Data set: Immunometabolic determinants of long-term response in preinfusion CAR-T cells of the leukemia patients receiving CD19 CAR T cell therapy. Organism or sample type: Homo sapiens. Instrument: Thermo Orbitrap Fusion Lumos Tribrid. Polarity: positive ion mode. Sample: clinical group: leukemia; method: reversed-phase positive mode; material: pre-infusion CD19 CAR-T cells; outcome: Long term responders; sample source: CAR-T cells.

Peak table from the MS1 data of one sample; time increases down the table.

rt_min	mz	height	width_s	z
11.23	272.1619	2.8e5	2	-
11.23	233.1148	2.7e5	3	-
11.23	230.1401	2.7e5	10	-
11.23	207.1240	2.6e5	4	-
11.23	220.1557	2.6e5	3	-
11.23	218.1036	2.6e5	3	-
11.23	227.1041	2.5e5	6	-
11.23	203.1290	2.4e5	6	-
11.23	222.1352	2.3e5	5	-
11.23	234.1350	2.2e5	4	-
11.23	181.0720	2.1e5	3	-
11.23	166.1338	2.1e5	18	-
11.23	205.1447	2.1e5	9	-
11.23	141.1021	2.1e5	9	-
11.23	139.1228	1.9e5	5	-
11.23	247.1668	1.8e5	14	-
11.23	204.0878	1.8e5	6	-
11.23	208.1555	1.7e5	3	-
11.23	232.1557	1.7e5	12	-
11.23	297.1572	1.6e5	16	-
11.25	124.0524	4.3e5	23	-
11.27	685.2038	3.2e5	10	-
11.28	178.2858	6.4e5	3	-
11.28	851.2516	4.3e5	19	-
11.28	202.0880	1.7e5	4	-
11.30	146.9804	3.4e5	65	-
11.32	136.0868	1.6e6	2	-
11.32	137.0820	1.0e6	3	-
11.37	137.0820	9.7e5	3	1
11.39	936.8207	1.7e5	8	-
11.40	758.2215	2.4e5	14	1
11.41	132.1382	5.1e5	12	-
11.41	329.1574	2.0e5	6	-
11.42	137.0820	1.1e6	4	-
11.42	124.0912	3.8e5	3	-
11.42	124.0921	2.7e5	5	-
11.42	125.0945	2.0e5	3	-
11.43	922.8257	2.0e5	15	-
11.46	178.2854	4.6e5	3	-
11.46	202.0883	1.7e5	6	-
11.47	169.1083	5.1e5	2	-
11.47	486.4522	3.4e5	3	-
11.48	137.0820	9.3e5	4	-
11.49	136.0868	1.5e6	4	-
11.50	124.0928	1.8e5	5	-
11.53	144.9822	6.4e5	16	-
11.56	325.1885	1.8e5	3	-
11.56	247.1304	1.8e5	10	-
11.57	107.0603	4.0e5	15	-
11.57	241.1197	2.9e5	31	-
11.57	1194.8164	2.7e5	5	1
11.57	282.1462	1.9e5	6	-
11.59	124.0914	2.6e5	10	-
11.60	167.0926	6.8e5	41	-
11.60	121.0635	6.4e5	3	-
11.60	178.2848	4.8e5	3	-
11.60	135.0791	4.3e5	10	-
11.60	352.3395	3.3e5	15	1
11.60	149.0950	2.6e5	4	-
11.62	512.4679	1.1e6	2	-
11.62	355.0701	7.7e5	6	1
11.62	371.1014	6.6e5	4	1
11.62	445.1203	5.0e5	4	1
11.62	429.0889	4.4e5	4	1
11.62	780.3878	4.3e5	22	-
11.62	1073.3073	3.2e5	14	-
11.62	223.0636	2.5e5	3	-
11.62	248.0590	2.3e5	4	-
11.62	299.0619	2.0e5	4	-
11.62	929.4265	1.7e5	14	-
11.66	781.3891	3.0e5	17	-
11.67	998.2885	2.6e5	15	-
11.67	855.4072	2.3e5	14	-
11.70	124.0929	2.4e5	4	-
11.71	115.0501	3.9e5	9	-
11.71	155.1291	2.8e5	7	-
11.71	124.0923	2.2e5	11	-
11.72	1149.3239	1.7e5	22	-
11.73	212.2373	2.9e5	6	-
11.75	512.4680	9.2e5	13	1
11.75	486.4525	5.1e5	5	-
11.75	483.4053	4.9e5	3	-
11.75	236.1143	1.7e5	15	-
11.76	137.0821	1.3e6	16	-
11.76	138.1024	1.1e6	9	-
11.76	927.8391	2.0e5	20	-
11.76	847.7735	2.0e5	8	-
11.76	863.7728	1.9e5	19	-
11.77	1147.3262	2.2e5	23	1
11.77	283.1415	2.0e5	27	-
11.77	985.7410	1.8e5	10	2
11.78	128.1181	1.2e6	4	-
11.78	178.2828	6.6e5	4	-
11.78	194.1401	3.8e5	4	-
11.78	591.4985	2.2e5	18	-
11.78	277.9220	1.6e5	10	-
11.79	385.3467	1.8e5	3	-
11.80	158.0924	2.2e5	10	-
11.80	184.9857	1.7e5	18	-
11.80	632.6344	1.6e5	12	-
11.81	866.7882	1.2e6	22	1
11.81	882.8097	1.1e6	22	1
11.81	565.5670	8.4e5	13	1
11.81	890.7800	5.7e5	12	-
11.81	892.7953	5.5e5	17	-
11.81	970.8643	4.8e5	13	-
11.81	699.5961	3.9e5	13	1
11.81	867.5445	2.4e5	14	-
11.81	529.4982	2.4e5	20	-
11.81	1059.9198	2.2e5	14	-
11.81	1102.9420	2.2e5	13	1
11.81	1146.3254	2.1e5	19	-
11.81	918.8111	2.0e5	15	-
11.81	871.7369	1.7e5	11	-
11.82	113.0708	1.3e6	5	-
11.86	112.0868	1.2e6	6	-
11.86	131.0814	3.9e5	6	-
11.86	1058.9161	2.8e5	15	-
11.86	119.0815	2.1e5	7	-
11.86	884.8183	1.8e5	20	-
11.86	155.1291	1.8e5	6	-
11.87	1014.8901	3.6e5	18	1
11.87	936.8206	2.3e5	14	-
11.87	593.5144	1.7e5	9	-
11.88	537.5358	1.4e6	11	1
11.88	601.5197	1.2e6	10	-
11.88	575.5037	1.1e6	11	-
11.88	901.8046	1.1e6	9	-
11.88	578.5228	9.0e5	12	1
11.88	822.7548	7.4e5	9	-
11.88	910.8060	4.0e5	18	1
11.88	619.5296	3.7e5	11	1
11.88	857.7594	3.3e5	17	1
11.88	926.8355	3.2e5	20	-
11.88	971.8677	2.6e5	19	-
11.88	552.5072	2.3e5	12	-
11.88	909.7945	2.0e5	13	-
11.88	862.7866	1.7e5	12	-
11.89	898.7861	5.5e5	9	1
11.89	938.8012	3.3e5	18	1
11.89	893.7986	3.1e5	15	1
11.89	934.8069	2.3e5	13	1
11.89	1149.0718	1.6e5	13	-
11.90	617.5141	2.6e5	17	-
11.90	796.6241	2.5e5	10	-
11.91	878.8109	1.4e6	9	1
11.91	178.2842	1.4e6	3	-
11.91	746.6068	1.2e6	11	-
11.91	746.5697	1.2e6	10	1
11.91	851.7885	1.1e6	9	1
11.91	904.8299	1.0e6	9	1
11.91	536.1657	1.0e6	18	-
11.91	756.8296	8.7e5	10	-
11.91	610.1845	6.8e5	17	1
11.91	107.9667	6.7e5	14	-
11.91	720.5908	6.6e5	9	1
11.91	551.5037	6.0e5	10	-
11.91	800.6155	5.9e5	12	1
11.91	576.5071	5.7e5	9	-
11.91	923.8377	5.6e5	9	1
11.91	357.1473	5.5e5	6	-
11.91	872.7705	5.5e5	10	1
11.91	878.6989	5.4e5	9	-
11.91	602.5230	5.3e5	10	-
11.91	701.5600	5.2e5	11	1
11.91	776.5589	5.1e5	5	1
11.91	823.7580	4.8e5	10	1
11.91	792.5518	4.5e5	9	1
11.91	549.4881	4.3e5	10	1
11.91	921.8239	4.2e5	12	1
11.91	879.7415	4.1e5	10	-
11.91	908.7885	4.0e5	12	-
11.91	880.7475	3.7e5	5	-
11.91	891.7840	3.5e5	13	-
11.91	742.5377	3.4e5	9	-
11.91	684.2030	3.1e5	11	1
11.91	828.7358	2.8e5	13	-
11.91	835.6019	2.8e5	12	-
11.91	837.6191	2.7e5	11	-
11.91	528.3087	2.7e5	9	-
11.91	938.8745	2.7e5	7	-
11.91	882.7645	2.6e5	7	-
11.91	883.7724	2.5e5	10	-
11.91	864.7667	2.4e5	20	-
11.91	202.0884	2.3e5	7	-
11.91	839.6362	2.3e5	10	-
11.91	773.6626	2.3e5	10	-
11.91	755.8261	2.2e5	11	-
11.91	855.7422	2.1e5	8	-
11.91	781.6200	2.1e5	8	-
11.91	930.8480	2.1e5	5	-
11.91	523.4724	2.1e5	8	-
11.91	705.5836	2.1e5	8	-
11.91	857.5880	2.1e5	9	-
11.91	371.1630	2.1e5	7	-
11.91	858.5949	2.0e5	8	-
11.91	936.8612	2.0e5	8	-
11.91	733.6164	2.0e5	4	-
11.91	610.6238	1.9e5	10	-
11.91	721.5574	1.9e5	12	-
